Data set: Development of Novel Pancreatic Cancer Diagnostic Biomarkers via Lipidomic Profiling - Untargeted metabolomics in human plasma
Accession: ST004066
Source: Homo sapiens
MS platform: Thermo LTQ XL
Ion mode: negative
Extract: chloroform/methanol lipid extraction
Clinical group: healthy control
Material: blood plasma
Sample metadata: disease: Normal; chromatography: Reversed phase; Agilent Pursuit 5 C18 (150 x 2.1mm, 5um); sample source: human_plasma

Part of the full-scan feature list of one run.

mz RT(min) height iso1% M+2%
103.0 8.46 3.1e4 - -
111.0 8.47 1.7e4 - -
856.6 8.54 7.1e4 59 -
239.1 8.54 2.0e4 - -
157.0 8.62 1.6e4 - -
219.0 8.62 1.5e4 - -
726.5 8.67 2.2e4 - -
113.0 8.69 3.8e5 - -
344.0 8.69 1.7e4 - -
181.0 8.70 5.0e4 - -
249.0 8.70 4.0e4 - -
175.0 8.70 1.2e4 - -
103.0 8.71 2.7e4 - -
130.0 8.73 1.5e4 - -
840.6 8.75 1.1e4 - -
803.6 8.85 6.6e4 49 -
91.0 8.88 4.6e4 - -
215.2 8.89 1.4e4 - -
829.6 8.90 2.7e4 - -
163.0 8.90 1.5e4 - -
806.6 8.94 1.9e4 - -
239.1 8.96 2.0e4 - -
250.1 8.97 8.2e4 16 -
111.0 8.97 2.2e4 - -
129.0 8.99 3.0e4 - -
103.0 9.00 2.0e4 - -
832.6 9.01 1.0e5 49 16
830.6 9.05 1.3e4 - -
855.7 9.17 4.5e4 57 -
638.6 9.20 1.9e4 - -
131.1 9.29 2.9e4 - -
145.1 9.33 4.3e4 - -
159.1 9.33 3.9e4 - -
257.2 9.33 2.4e4 - -
215.2 9.34 2.9e4 - -
173.1 9.40 9.1e4 - -
187.1 9.40 5.1e4 - -
229.2 9.40 3.3e4 - -
271.2 9.40 1.9e4 - -
664.6 9.46 2.1e4 - -
690.6 9.52 2.2e4 - -
817.6 9.59 2.3e4 - -
344.0 9.69 2.7e4 - -
91.0 9.72 2.8e4 - -
139.0 9.73 2.2e4 - -
271.2 9.85 2.0e4 - -
243.2 9.86 2.6e4 - -
843.7 9.88 3.5e4 - -
293.2 10.02 2.6e4 - -
316.9 10.04 4.6e4 - -
201.1 10.04 4.1e4 - -
159.1 10.04 3.6e4 - -
113.0 10.05 7.4e5 - -
181.0 10.05 1.3e5 - -
249.0 10.05 1.3e5 - -
103.0 10.05 8.7e4 - -
130.0 10.05 7.9e4 - -
187.1 10.05 5.2e4 - -
157.0 10.05 3.6e4 - -
105.0 10.05 3.1e4 - -
139.0 10.05 2.4e4 - -
131.1 10.05 2.3e4 - -
238.9 10.12 3.1e4 - -
175.0 10.18 4.1e4 - -
857.7 10.34 7.9e4 49 14
831.7 10.34 6.4e4 51 -
160.0 10.37 1.0e4 - -
163.0 10.45 1.3e4 - -
91.0 10.50 4.0e4 - -
257.2 10.56 1.7e4 - -
215.2 10.66 2.4e4 - -
293.2 10.66 2.2e4 - -
243.2 10.66 2.1e4 - -
138.0 10.78 2.7e4 - -
666.6 10.83 6.9e4 47 -
692.6 10.84 5.8e4 52 -
656.6 10.87 3.2e4 - -
682.6 10.87 2.9e4 - -
344.0 10.95 2.4e4 - -
105.0 11.05 3.4e4 - -
138.0 11.05 2.2e4 - -
139.0 11.10 2.4e4 - -
173.1 11.12 8.4e4 - -
316.9 11.12 6.1e4 - -
157.0 11.12 3.1e4 - -
238.9 11.13 4.3e4 - -
229.2 11.13 3.2e4 - -
227.0 11.13 3.1e4 - -
242.9 11.13 3.0e4 - -
170.9 11.13 2.9e4 - -
344.0 11.13 2.3e4 - -
692.6 11.20 3.3e4 - -
215.2 11.24 2.5e4 - -
344.0 11.29 2.0e4 - -
845.7 11.36 5.4e4 44 -
159.1 11.36 3.2e4 - -
257.2 11.36 2.5e4 - -
139.0 11.43 1.8e4 - -
243.2 11.57 2.0e4 - -
139.0 11.69 2.4e4 - -
680.6 11.82 6.8e4 - -
670.6 11.83 5.1e4 - -
249.0 11.89 1.7e5 - -
316.9 11.89 7.1e4 - -
238.9 11.91 5.7e4 - -
242.9 11.91 3.8e4 - -
130.0 11.96 9.8e4 - -
306.9 11.96 2.9e4 - -
103.0 11.97 1.2e5 - -
139.0 11.97 2.9e4 - -
215.2 12.10 2.4e4 - -
105.0 12.12 3.8e4 - -
170.9 12.15 3.3e4 - -
157.0 12.21 2.2e4 - -
187.1 12.35 4.6e4 - -
201.1 12.35 3.8e4 - -
229.2 12.35 3.3e4 - -
215.2 12.35 3.0e4 - -
293.2 12.37 2.1e4 - -
859.7 12.44 5.5e4 57 -
159.1 12.44 3.0e4 - -
187.1 12.63 4.4e4 - -
243.2 12.65 2.4e4 - -
257.2 12.65 2.3e4 - -
138.0 12.66 2.6e4 - -
139.0 12.83 2.3e4 - -
694.6 12.99 9.4e4 45 -
684.6 12.99 7.4e4 42 -
711.6 12.99 3.1e4 - -
145.1 13.24 2.8e4 - -
187.1 13.26 3.8e4 - -
157.0 13.26 2.3e4 - -
201.1 13.31 3.1e4 - -
159.1 13.39 2.8e4 - -
119.9 13.65 3.0e4 - -
157.0 13.65 2.4e4 - -
159.1 13.73 2.3e4 - -
384.9 14.44 2.6e4 - -
139.0 14.52 2.6e4 - -
119.9 14.53 3.0e4 - -
384.9 14.53 2.8e4 - -
145.1 14.53 2.7e4 - -
130.9 14.63 2.7e4 - -
229.2 14.88 2.5e4 - -
130.9 14.92 2.7e4 - -
145.1 15.13 2.8e4 - -
139.0 15.21 2.8e4 - -
130.9 15.21 2.7e4 - -
147.0 15.53 4.2e4 - -
384.9 15.81 2.6e4 - -
119.9 15.83 3.3e4 - -
130.9 15.83 3.1e4 - -
139.0 15.96 2.4e4 - -
145.1 16.16 2.4e4 - -
130.9 16.17 2.7e4 - -
139.0 16.18 2.5e4 - -
130.9 16.29 2.9e4 - -
145.1 16.29 2.7e4 - -
384.9 16.29 2.5e4 - -
229.2 16.29 2.5e4 - -
130.9 16.62 2.6e4 - -
139.0 16.97 4.2e4 - -
62.0 16.99 3.7e4 - -
147.0 17.09 1.6e5 - -
119.9 17.09 8.0e4 - -
130.9 17.09 3.6e4 - -
228.9 17.09 2.9e4 - -
249.0 17.36 4.1e5 - -
316.9 17.36 2.0e5 - -
238.9 17.36 1.3e5 - -
306.9 17.36 9.6e4 - -
384.9 17.36 7.6e4 - -
362.9 17.44 1.0e5 - -
378.9 17.44 1.0e5 - -
295.0 17.45 1.8e5 - -
310.9 17.45 1.5e5 - -
227.0 17.48 3.6e5 - -
159.0 17.49 5.9e5 13 16
216.9 17.49 1.0e5 - -
288.9 17.51 2.1e5 - -
273.0 17.51 1.2e5 - -
148.9 17.52 1.2e5 - -
304.9 17.52 1.2e5 - -
191.9 17.55 7.8e4 - -
232.9 17.56 1.0e5 - -
166.9 17.61 6.4e4 - -
91.0 17.77 8.1e5 - -
147.0 17.77 2.0e5 - -
344.0 17.77 1.0e5 - -
205.0 17.77 8.2e4 - -
92.9 17.82 6.3e4 - -
94.9 17.82 6.3e4 - -
62.0 17.86 1.0e5 - -
119.9 18.02 1.2e5 - -
91.0 18.16 9.7e5 - -
91.0 18.45 6.7e5 - -
89.0 18.46 7.9e4 - -
89.0 18.59 8.0e4 - -
119.9 18.74 6.0e4 - -
91.0 18.87 7.2e5 - -
205.0 18.93 5.5e4 - -
89.0 19.03 9.0e4 - -
205.0 19.10 5.2e4 - -
205.0 19.19 5.1e4 - -
91.0 19.33 1.0e6 - -
205.0 19.37 6.0e4 - -
91.0 19.70 6.7e5 - -
157.0 19.76 5.5e4 - -
91.0 19.87 1.3e6 - -
157.0 19.87 6.8e4 - -
